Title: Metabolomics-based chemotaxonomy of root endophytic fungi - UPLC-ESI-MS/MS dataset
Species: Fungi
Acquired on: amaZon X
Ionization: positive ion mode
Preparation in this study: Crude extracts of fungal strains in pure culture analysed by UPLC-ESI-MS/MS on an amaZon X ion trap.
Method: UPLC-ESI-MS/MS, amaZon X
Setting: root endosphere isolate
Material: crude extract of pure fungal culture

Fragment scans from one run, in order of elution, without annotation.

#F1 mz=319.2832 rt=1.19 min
pk 217.053 9.1 | pk 230.994 30.5 | pk 249.060 12.8 | pk 257.149 9.6 | pk 267.027 18.6 | pk 283.083 96.8 | pk 284.100 23.4 | pk 299.200 6.1 | pk 301.081 100.0 | pk 302.103 19.8

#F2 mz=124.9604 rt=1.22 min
pk 106.976 100.0

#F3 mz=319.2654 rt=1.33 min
pk 230.996 39.0 | pk 249.002 8.1 | pk 255.085 8.6 | pk 257.106 12.1 | pk 267.063 21.1 | pk 283.075 84.3 | pk 284.102 17.3 | pk 299.317 7.2 | pk 301.079 100.0 | pk 302.090 17.1

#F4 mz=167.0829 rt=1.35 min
pk 109.106 54.1 | pk 125.084 44.1 | pk 147.058 100.0 | pk 148.928 18.4

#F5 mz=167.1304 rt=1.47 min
pk 146.912 100.0 | pk 147.109 98.3 | pk 148.932 47.1 | pk 150.111 14.0 | pk 165.017 12.2

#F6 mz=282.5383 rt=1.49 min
pk 135.119 18.0 | pk 149.148 19.9 | pk 163.102 13.8 | pk 177.089 13.2 | pk 205.032 15.3 | pk 247.211 92.1 | pk 249.043 21.0 | pk 263.119 16.6 | pk 265.196 100.0 | pk 266.256 20.0

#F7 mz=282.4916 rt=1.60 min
pk 123.118 17.6 | pk 135.099 16.0 | pk 149.110 17.3 | pk 163.114 15.0 | pk 177.136 17.3 | pk 205.014 17.8 | pk 247.193 99.9 | pk 249.025 35.3 | pk 263.200 25.2 | pk 265.185 100.0

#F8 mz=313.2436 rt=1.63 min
pk 109.034 34.8 | pk 123.166 33.9 | pk 124.059 34.4 | pk 137.011 50.9 | pk 205.031 37.9 | pk 219.092 28.7 | pk 257.206 62.4 | pk 292.966 100.0 | pk 293.193 62.1 | pk 295.074 36.1

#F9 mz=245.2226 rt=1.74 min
pk 120.047 100.0 | pk 184.906 31.4 | pk 187.089 14.0 | pk 199.080 13.1 | pk 200.040 12.5 | pk 211.931 23.0 | pk 215.142 17.0 | pk 217.101 67.9 | pk 226.914 15.8 | pk 227.137 15.9

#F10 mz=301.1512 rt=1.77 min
pk 187.031 4.5 | pk 188.986 5.2 | pk 217.025 5.8 | pk 255.071 5.8 | pk 257.048 4.9 | pk 265.051 13.3 | pk 281.042 6.8 | pk 282.156 6.0 | pk 283.088 100.0 | pk 284.036 23.9

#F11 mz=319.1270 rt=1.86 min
pk 217.019 8.7 | pk 231.049 34.8 | pk 249.082 13.6 | pk 257.161 15.3 | pk 267.066 23.1 | pk 283.085 99.0 | pk 284.060 12.0 | pk 299.173 11.9 | pk 301.075 100.0 | pk 302.103 13.8

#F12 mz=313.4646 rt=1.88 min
pk 109.113 100.0 | pk 123.126 54.4 | pk 125.125 41.2 | pk 165.116 36.0 | pk 185.116 34.8 | pk 257.188 51.1 | pk 283.759 48.2 | pk 295.348 59.4 | pk 297.206 33.2 | pk 311.759 33.2

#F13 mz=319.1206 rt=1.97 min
pk 217.056 10.7 | pk 231.016 24.8 | pk 249.033 11.5 | pk 257.113 17.9 | pk 267.037 10.2 | pk 283.078 86.9 | pk 284.072 20.7 | pk 299.261 15.8 | pk 301.109 100.0 | pk 302.098 17.1

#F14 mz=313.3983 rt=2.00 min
pk 109.064 40.7 | pk 116.959 29.8 | pk 123.099 46.3 | pk 238.872 29.7 | pk 257.169 100.0 | pk 277.075 24.7 | pk 280.803 33.1 | pk 293.972 49.4 | pk 296.226 26.0 | pk 309.053 23.8

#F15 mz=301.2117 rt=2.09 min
pk 217.072 17.7 | pk 227.000 7.0 | pk 231.910 4.6 | pk 240.911 5.0 | pk 255.089 4.2 | pk 265.071 5.9 | pk 281.122 6.2 | pk 282.139 4.2 | pk 283.090 100.0 | pk 284.094 12.4

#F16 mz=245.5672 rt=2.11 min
pk 120.040 100.0 | pk 189.137 17.2 | pk 203.178 14.2 | pk 211.765 11.2 | pk 211.950 18.7 | pk 213.020 9.9 | pk 216.996 59.2 | pk 217.180 15.0 | pk 227.010 27.7 | pk 227.919 23.7

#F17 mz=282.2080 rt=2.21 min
pk 109.105 12.4 | pk 135.050 11.6 | pk 149.085 24.0 | pk 177.027 12.9 | pk 191.156 12.9 | pk 205.038 14.6 | pk 247.208 100.0 | pk 249.010 29.2 | pk 263.098 17.7 | pk 265.218 75.7

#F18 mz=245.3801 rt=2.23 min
pk 115.085 15.2 | pk 120.026 100.0 | pk 144.958 15.3 | pk 189.065 21.5 | pk 197.876 17.9 | pk 199.036 18.2 | pk 199.987 18.7 | pk 215.993 19.0 | pk 217.085 92.6 | pk 227.926 20.6

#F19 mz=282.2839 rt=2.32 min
pk 135.172 20.9 | pk 149.133 32.7 | pk 163.079 18.3 | pk 180.026 21.0 | pk 204.993 22.5 | pk 247.242 100.0 | pk 248.240 29.6 | pk 249.001 31.0 | pk 263.204 27.6 | pk 265.233 75.5

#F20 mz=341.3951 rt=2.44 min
pk 236.211 15.3 | pk 268.241 25.7 | pk 281.111 34.8 | pk 282.198 100.0 | pk 307.052 27.4 | pk 312.123 28.5 | pk 322.304 27.7 | pk 324.196 29.3 | pk 324.996 13.6 | pk 330.116 13.5

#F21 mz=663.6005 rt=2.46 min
pk 495.278 14.8 | pk 496.236 25.0 | pk 497.290 7.7 | pk 551.307 100.0 | pk 552.220 34.9 | pk 553.209 6.7 | pk 607.266 100.0 | pk 607.555 13.3 | pk 608.248 16.6 | pk 625.989 11.4

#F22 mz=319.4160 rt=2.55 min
pk 205.055 7.9 | pk 231.025 25.3 | pk 232.059 7.6 | pk 248.990 8.7 | pk 265.123 8.1 | pk 266.992 25.4 | pk 283.065 85.0 | pk 284.105 15.3 | pk 301.037 100.0 | pk 302.196 20.7

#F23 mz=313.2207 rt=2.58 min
pk 112.051 29.0 | pk 123.083 26.2 | pk 151.038 29.9 | pk 237.188 37.2 | pk 239.139 24.8 | pk 256.742 33.1 | pk 257.219 100.0 | pk 292.189 30.9 | pk 293.082 81.5 | pk 294.208 51.9

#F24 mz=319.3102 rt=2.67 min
pk 217.065 9.2 | pk 231.016 48.2 | pk 248.998 10.1 | pk 257.089 17.4 | pk 266.974 20.9 | pk 283.066 80.9 | pk 284.057 12.0 | pk 299.214 13.7 | pk 301.052 100.0 | pk 302.133 25.7

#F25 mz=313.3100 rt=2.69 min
pk 109.086 51.3 | pk 125.017 37.3 | pk 137.068 27.5 | pk 170.115 25.6 | pk 235.976 36.2 | pk 251.993 32.1 | pk 257.157 76.7 | pk 265.905 28.4 | pk 294.202 100.0 | pk 296.734 28.6

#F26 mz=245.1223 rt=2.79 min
pk 102.103 18.1 | pk 120.053 52.1 | pk 130.989 16.0 | pk 182.839 15.9 | pk 200.897 16.1 | pk 215.000 26.0 | pk 217.068 100.0 | pk 226.123 40.8 | pk 228.925 16.2 | pk 241.954 14.0

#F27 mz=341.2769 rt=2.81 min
pk 111.098 25.6 | pk 265.083 35.0 | pk 281.081 65.3 | pk 282.168 100.0 | pk 282.355 26.5 | pk 285.176 30.8 | pk 312.078 34.3 | pk 321.679 26.0 | pk 323.064 38.1 | pk 337.397 25.6

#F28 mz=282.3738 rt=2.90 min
pk 109.072 14.8 | pk 135.096 16.1 | pk 149.144 16.8 | pk 247.216 100.0 | pk 248.227 14.9 | pk 248.990 31.0 | pk 263.084 26.5 | pk 264.188 15.3 | pk 265.178 86.2 | pk 266.143 19.9

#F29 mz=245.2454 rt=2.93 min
pk 117.040 16.7 | pk 120.024 100.0 | pk 171.869 16.1 | pk 184.864 17.9 | pk 199.944 22.4 | pk 215.101 23.2 | pk 217.079 67.0 | pk 225.987 13.6 | pk 226.982 16.8 | pk 228.814 18.0

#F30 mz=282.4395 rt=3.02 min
pk 121.076 12.7 | pk 149.149 12.6 | pk 163.039 23.1 | pk 165.087 14.2 | pk 205.048 12.9 | pk 247.204 100.0 | pk 249.021 14.3 | pk 263.134 22.6 | pk 265.233 75.0 | pk 266.052 12.3

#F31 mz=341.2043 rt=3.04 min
pk 123.109 28.1 | pk 163.178 21.7 | pk 249.183 38.5 | pk 265.202 32.3 | pk 281.000 37.5 | pk 282.245 100.0 | pk 285.249 20.1 | pk 323.125 39.5 | pk 324.108 18.1 | pk 325.118 28.0

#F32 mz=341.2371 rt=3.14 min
pk 109.068 37.7 | pk 137.053 39.9 | pk 265.209 45.0 | pk 268.018 34.8 | pk 281.047 74.2 | pk 282.281 78.1 | pk 312.163 32.9 | pk 322.130 100.0 | pk 323.080 50.1 | pk 323.991 45.1

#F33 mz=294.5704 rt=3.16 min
pk 109.990 48.5 | pk 173.084 49.1 | pk 235.033 46.0 | pk 252.179 51.1 | pk 257.947 55.2 | pk 265.147 66.8 | pk 275.055 74.3 | pk 275.983 100.0 | pk 280.804 56.8 | pk 292.247 47.3

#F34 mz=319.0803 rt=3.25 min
pk 217.003 11.2 | pk 230.996 23.6 | pk 248.982 10.9 | pk 257.096 19.8 | pk 267.006 13.0 | pk 283.095 88.1 | pk 284.069 12.1 | pk 299.125 11.2 | pk 301.067 100.0 | pk 302.136 20.2

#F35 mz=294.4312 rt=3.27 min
pk 157.044 61.7 | pk 257.053 50.1 | pk 257.968 51.9 | pk 265.112 63.8 | pk 271.799 57.6 | pk 275.032 58.3 | pk 275.835 58.8 | pk 277.088 100.0 | pk 286.147 64.2 | pk 287.303 60.0

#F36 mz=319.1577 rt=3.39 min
pk 217.051 11.7 | pk 231.009 38.1 | pk 249.072 13.0 | pk 258.936 12.3 | pk 267.007 25.7 | pk 283.100 99.5 | pk 284.067 20.1 | pk 299.211 20.4 | pk 301.065 100.0 | pk 302.190 15.3

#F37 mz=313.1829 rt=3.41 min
pk 109.093 100.0 | pk 123.043 44.9 | pk 125.049 55.9 | pk 137.013 50.0 | pk 176.961 72.6 | pk 203.162 42.9 | pk 257.246 61.2 | pk 293.322 41.3 | pk 295.113 62.8 | pk 296.124 41.9

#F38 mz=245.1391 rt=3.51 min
pk 131.037 13.0 | pk 136.022 10.1 | pk 199.072 13.0 | pk 206.849 13.5 | pk 217.118 100.0 | pk 226.015 58.7 | pk 227.021 22.5 | pk 229.000 16.2 | pk 233.071 21.5 | pk 240.772 10.1

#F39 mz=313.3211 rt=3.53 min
pk 109.082 88.1 | pk 111.103 60.0 | pk 253.956 100.0 | pk 293.962 64.3 | pk 295.117 61.0 | pk 296.176 51.8 | pk 302.679 41.4 | pk 306.366 59.0 | pk 308.795 67.8 | pk 311.741 44.5

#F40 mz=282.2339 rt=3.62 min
pk 149.157 15.0 | pk 151.119 14.2 | pk 163.111 17.3 | pk 184.084 21.6 | pk 221.953 19.9 | pk 247.196 74.6 | pk 249.011 34.0 | pk 263.104 20.8 | pk 265.199 100.0 | pk 266.167 15.6

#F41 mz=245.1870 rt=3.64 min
pk 120.029 100.0 | pk 147.084 18.0 | pk 172.942 15.8 | pk 175.111 18.9 | pk 197.044 23.4 | pk 215.015 16.7 | pk 217.061 69.0 | pk 220.981 23.2 | pk 224.850 14.9 | pk 225.107 18.9

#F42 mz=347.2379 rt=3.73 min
pk 130.057 3.6 | pk 232.976 49.9 | pk 233.998 6.7 | pk 303.029 100.0 | pk 304.052 10.6 | pk 305.022 4.8 | pk 327.170 3.9 | pk 328.136 3.9

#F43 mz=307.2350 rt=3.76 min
pk 169.045 8.3 | pk 193.007 18.5 | pk 195.015 24.5 | pk 220.959 6.4 | pk 231.001 6.2 | pk 247.010 15.9 | pk 263.026 11.7 | pk 278.130 6.4 | pk 289.013 100.0 | pk 290.044 15.0

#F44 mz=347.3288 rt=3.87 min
pk 130.049 21.6 | pk 232.983 64.7 | pk 233.810 17.0 | pk 286.088 22.7 | pk 302.953 100.0 | pk 304.916 17.1 | pk 324.950 17.2 | pk 328.050 33.1 | pk 329.160 43.0 | pk 331.008 29.3

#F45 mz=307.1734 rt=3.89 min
pk 220.959 38.8 | pk 231.025 18.8 | pk 244.971 22.3 | pk 246.944 28.3 | pk 278.133 40.4 | pk 287.060 57.3 | pk 287.994 67.9 | pk 289.071 100.0 | pk 290.136 24.4 | pk 302.366 21.1

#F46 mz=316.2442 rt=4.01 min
pk 100.094 99.1 | pk 111.028 49.5 | pk 128.006 100.0 | pk 129.034 17.6 | pk 171.131 8.2 | pk 188.967 17.3 | pk 256.059 95.6 | pk 274.036 48.5 | pk 288.038 16.9 | pk 298.052 9.4

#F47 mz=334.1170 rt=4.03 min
pk 128.049 3.3 | pk 189.002 19.0 | pk 207.009 17.0 | pk 256.034 4.3 | pk 273.077 4.3 | pk 314.190 7.7 | pk 315.102 3.0 | pk 316.053 100.0 | pk 317.044 7.8

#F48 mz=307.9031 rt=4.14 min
pk 111.063 7.2 | pk 139.029 3.7 | pk 193.028 4.2 | pk 247.013 7.0 | pk 271.052 10.9 | pk 289.015 100.0 | pk 290.048 19.8 | pk 291.070 3.4

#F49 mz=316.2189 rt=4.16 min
pk 100.048 59.3 | pk 111.041 43.0 | pk 128.015 100.0 | pk 189.033 16.1 | pk 256.057 40.3 | pk 274.057 46.8 | pk 288.086 13.2 | pk 297.027 11.4 | pk 298.054 26.4 | pk 299.127 13.9

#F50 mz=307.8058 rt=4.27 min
pk 114.114 10.6 | pk 194.985 9.7 | pk 246.989 9.8 | pk 262.989 6.6 | pk 271.004 10.1 | pk 271.962 7.7 | pk 278.045 7.4 | pk 289.053 100.0 | pk 290.143 24.8 | pk 291.154 7.3

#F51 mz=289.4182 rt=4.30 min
pk 130.116 26.1 | pk 196.956 27.7 | pk 204.992 45.5 | pk 243.058 76.0 | pk 247.918 29.2 | pk 250.053 51.6 | pk 269.147 35.7 | pk 269.952 39.3 | pk 271.002 100.0 | pk 272.096 73.7

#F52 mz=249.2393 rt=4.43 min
pk 113.118 15.2 | pk 114.122 79.6 | pk 131.097 50.0 | pk 189.108 47.9 | pk 190.114 100.0 | pk 207.111 52.6 | pk 221.167 6.1 | pk 229.038 10.2 | pk 229.910 6.6 | pk 231.124 22.3

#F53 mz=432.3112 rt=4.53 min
pk 141.999 17.5 | pk 222.103 22.3 | pk 246.101 9.0 | pk 264.012 10.5 | pk 291.009 11.4 | pk 370.139 8.1 | pk 396.191 11.9 | pk 414.136 100.0 | pk 415.114 30.9 | pk 416.193 14.0

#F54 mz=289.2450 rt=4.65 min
pk 204.954 100.0 | pk 205.981 6.1 | pk 228.996 14.7 | pk 230.991 8.9 | pk 232.991 53.6 | pk 234.030 4.5 | pk 243.003 19.6 | pk 247.003 21.1 | pk 253.049 4.1 | pk 271.010 48.9

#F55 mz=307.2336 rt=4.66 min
pk 111.080 11.6 | pk 139.067 8.8 | pk 157.038 8.3 | pk 246.984 13.2 | pk 271.026 14.1 | pk 289.036 100.0 | pk 290.040 21.9

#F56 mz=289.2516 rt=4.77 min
pk 195.112 10.8 | pk 204.976 100.0 | pk 215.012 6.1 | pk 228.984 12.4 | pk 231.059 6.2 | pk 232.989 35.7 | pk 243.042 26.9 | pk 246.994 21.9 | pk 260.965 5.1 | pk 271.071 69.8

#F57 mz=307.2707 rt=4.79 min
pk 111.091 10.2 | pk 139.080 6.0 | pk 243.015 3.9 | pk 247.039 11.0 | pk 259.028 3.2 | pk 271.010 15.8 | pk 287.103 14.1 | pk 288.040 9.5 | pk 289.027 100.0 | pk 290.015 6.3

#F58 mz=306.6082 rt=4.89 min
pk 169.015 6.0 | pk 191.037 11.7 | pk 195.003 4.4 | pk 218.981 100.0 | pk 236.999 23.8 | pk 259.031 10.8 | pk 287.030 85.0 | pk 288.012 11.8 | pk 289.032 27.6

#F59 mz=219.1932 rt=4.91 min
pk 129.077 10.9 | pk 131.116 5.9 | pk 135.147 9.7 | pk 161.147 9.0 | pk 172.981 23.9 | pk 176.893 23.4 | pk 188.928 6.0 | pk 190.987 100.0 | pk 193.865 7.9 | pk 201.033 8.1

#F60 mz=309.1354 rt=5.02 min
pk 123.070 49.7 | pk 141.079 51.4 | pk 151.013 21.0 | pk 159.056 36.4 | pk 169.023 100.0 | pk 170.020 7.6 | pk 263.044 9.9 | pk 273.060 12.3 | pk 291.050 59.7 | pk 292.063 8.3
